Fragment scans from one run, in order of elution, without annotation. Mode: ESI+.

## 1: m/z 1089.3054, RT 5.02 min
640.354 (100), 392.185 (60), 323.165 (54), 410.195 (41), 641.356 (33), 491.251 (31), 187.140 (29), 395.220 (24), 526.261 (20), 120.078 (20), 527.269 (18), 509.263 (16), 187.102 (15), 543.304 (15)

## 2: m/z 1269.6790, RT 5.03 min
457.257 (100), 583.314 (76), 326.166 (40), 1039.565 (37), 227.098 (37), 638.338 (31), 584.315 (27), 1032.590 (25), 1040.565 (23), 458.263 (17), 455.256 (17), 409.237 (16), 585.314 (15), 340.155 (15)

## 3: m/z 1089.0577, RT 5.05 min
640.356 (100), 392.185 (76), 410.198 (54), 323.165 (53), 491.251 (47), 641.358 (34), 509.263 (24), 395.220 (23), 120.078 (22), 526.262 (22), 187.141 (20), 212.135 (20), 840.466 (20), 393.188 (17)

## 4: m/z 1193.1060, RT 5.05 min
640.355 (100), 216.094 (59), 641.360 (30), 303.125 (25), 285.113 (24), 410.196 (18), 491.254 (17), 543.304 (16), 392.186 (16), 398.197 (15), 323.165 (14), 517.255 (11), 199.066 (11), 105.064 (11)

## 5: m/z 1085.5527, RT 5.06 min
640.354 (100), 392.187 (84), 410.196 (64), 323.165 (63), 491.251 (53), 187.140 (34), 641.356 (33), 120.078 (28), 395.222 (25), 509.262 (24), 673.322 (24), 526.259 (23), 840.468 (23), 393.188 (21)

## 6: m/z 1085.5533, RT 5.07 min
640.354 (100), 392.185 (87), 323.166 (69), 491.251 (59), 410.196 (58), 641.358 (36), 395.221 (35), 526.260 (30), 120.078 (29), 187.140 (28), 509.264 (22), 840.467 (22), 673.322 (21), 295.135 (20)

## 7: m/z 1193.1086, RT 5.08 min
640.355 (100), 216.094 (57), 641.358 (30), 303.124 (27), 285.115 (26), 491.252 (18), 410.197 (17), 323.165 (17), 392.186 (13), 398.196 (13), 199.069 (12), 226.115 (11), 543.303 (11), 105.063 (10)

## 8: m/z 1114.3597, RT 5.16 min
640.356 (100), 392.185 (64), 326.164 (53), 323.166 (42), 410.196 (37), 491.252 (32), 197.125 (31), 641.356 (30), 120.078 (20), 169.129 (18), 395.220 (17), 543.301 (17), 526.259 (16), 673.327 (14)

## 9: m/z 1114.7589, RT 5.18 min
640.355 (100), 326.165 (55), 392.186 (50), 323.165 (35), 410.197 (34), 641.358 (33), 197.125 (26), 491.252 (24), 169.130 (24), 120.078 (20), 526.256 (19), 395.221 (18), 543.305 (16), 393.185 (15)

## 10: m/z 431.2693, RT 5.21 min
431.269 (100), 355.257 (22), 356.261 (9), 429.223 (8), 411.214 (6), 357.265 (4), 393.201 (2), 412.215 (2), 213.159 (2), 145.099 (2), 227.177 (2), 173.127 (2), 147.115 (2), 161.129 (2)

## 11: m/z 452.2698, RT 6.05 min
311.254 (100), 312.258 (20), 280.258 (17), 155.008 (5), 149.127 (4), 121.098 (3), 237.216 (3), 111.112 (2), 219.204 (2), 135.113 (2), 173.018 (2), 313.262 (2), 97.100 (2), 124.013 (2)

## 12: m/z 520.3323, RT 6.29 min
184.070 (100), 520.332 (21), 104.105 (19), 185.073 (8), 124.998 (8), 502.322 (5), 337.269 (5), 86.095 (4), 258.104 (3), 105.107 (2), 503.326 (1), 338.270 (1)

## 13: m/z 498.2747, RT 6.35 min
313.269 (100), 314.271 (32), 173.021 (12), 155.008 (12), 326.260 (9), 457.224 (9), 239.237 (8), 98.981 (7), 88.036 (6), 291.276 (5), 184.068 (5)

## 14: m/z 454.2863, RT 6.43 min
313.269 (100), 314.273 (23), 282.274 (13), 283.279 (4), 155.008 (4), 173.020 (2), 239.232 (2), 95.084 (2), 315.274 (2), 98.983 (2), 85.099 (1), 257.242 (1), 123.113 (1), 109.100 (1)

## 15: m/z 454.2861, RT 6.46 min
313.269 (100), 314.272 (21), 282.275 (17), 283.278 (4), 155.007 (4), 95.084 (3), 98.982 (3), 239.233 (2), 109.099 (2), 315.275 (2), 173.017 (2), 216.059 (2), 85.099 (1), 124.015 (1)

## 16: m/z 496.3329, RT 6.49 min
184.070 (100), 104.106 (22), 496.332 (19), 124.997 (7), 185.072 (5), 478.324 (5), 86.095 (4), 313.267 (4), 258.107 (4), 186.076 (2), 479.330 (2), 314.270 (1), 105.106 (1)

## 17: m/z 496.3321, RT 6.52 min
184.071 (100), 104.106 (23), 496.329 (19), 185.074 (9), 124.998 (6), 86.095 (5)

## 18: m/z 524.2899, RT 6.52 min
339.284 (100), 340.290 (24), 173.018 (19), 352.279 (16), 155.008 (10), 98.983 (8), 265.248 (7), 88.038 (7), 266.252 (5), 106.049 (4), 260.045 (4), 95.084 (3), 109.098 (3), 353.286 (3)

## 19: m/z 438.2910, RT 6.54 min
266.280 (100), 267.283 (19), 284.290 (18), 438.289 (6), 364.255 (6), 420.280 (6), 285.295 (5), 365.251 (1), 421.281 (1), 286.297 (1), 155.009 (1)

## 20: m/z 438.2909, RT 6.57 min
266.280 (100), 267.283 (28), 284.290 (22), 364.256 (5), 285.292 (4), 438.287 (4), 155.005 (3), 420.284 (2), 268.287 (2), 335.188 (2), 98.095 (1), 421.280 (1), 109.098 (1), 84.082 (1)

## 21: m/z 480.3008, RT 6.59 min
339.284 (100), 313.268 (33), 340.288 (25), 308.288 (17), 155.008 (10), 309.296 (5), 265.249 (4), 173.016 (3), 98.983 (3), 109.100 (3), 341.289 (3), 216.059 (2), 95.083 (2), 97.099 (2)

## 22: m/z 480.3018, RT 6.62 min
339.284 (100), 340.288 (27), 308.290 (17), 309.293 (5), 265.249 (4), 155.008 (4), 341.291 (3), 135.114 (3), 98.982 (2), 121.099 (2), 173.018 (2), 216.060 (2), 95.083 (2), 97.100 (2)

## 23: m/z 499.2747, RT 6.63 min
459.241 (100), 475.204 (55), 339.284 (28), 460.243 (14), 476.207 (11), 441.233 (10), 340.288 (9), 308.939 (8), 467.289 (7), 120.964 (7), 210.963 (6), 195.000 (6), 339.222 (6), 497.319 (5)

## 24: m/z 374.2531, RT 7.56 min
337.201 (100), 130.999 (48), 149.010 (39), 167.020 (24), 319.191 (22), 355.213 (17), 338.201 (17), 112.026 (12), 95.084 (10), 263.237 (9), 223.046 (9), 197.117 (9), 206.121 (8), 320.195 (6)

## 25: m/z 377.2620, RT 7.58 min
337.200 (100), 377.261 (56), 338.205 (42), 130.999 (40), 149.010 (40), 167.020 (24), 319.190 (20), 112.026 (18), 339.206 (13), 121.031 (11), 355.213 (10), 109.099 (10), 81.070 (8), 95.084 (8)

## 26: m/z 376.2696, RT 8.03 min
339.218 (100), 112.027 (40), 223.047 (35), 357.228 (26), 149.010 (24), 340.223 (21), 321.204 (17), 131.000 (14), 244.149 (11), 121.033 (8), 265.248 (8), 121.099 (7), 135.115 (7), 167.018 (7)

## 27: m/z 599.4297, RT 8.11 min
337.202 (100), 338.204 (26), 319.195 (24), 355.214 (21), 320.190 (6), 339.202 (5), 597.380 (4), 356.218 (4)

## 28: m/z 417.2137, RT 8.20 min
325.213 (100), 326.217 (21), 98.978 (6)

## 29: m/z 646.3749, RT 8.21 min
325.213 (100), 217.120 (91), 261.147 (57), 161.059 (23), 326.215 (23), 218.125 (10), 262.149 (9), 175.109 (8), 177.088 (6), 391.221 (5), 269.153 (4), 327.221 (4), 367.222 (3), 205.081 (3)

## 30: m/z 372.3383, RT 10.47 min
233.189 (100), 217.159 (26), 234.191 (17), 232.182 (4), 218.161 (3)

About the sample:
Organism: Mus musculus
Acquired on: impact
Method: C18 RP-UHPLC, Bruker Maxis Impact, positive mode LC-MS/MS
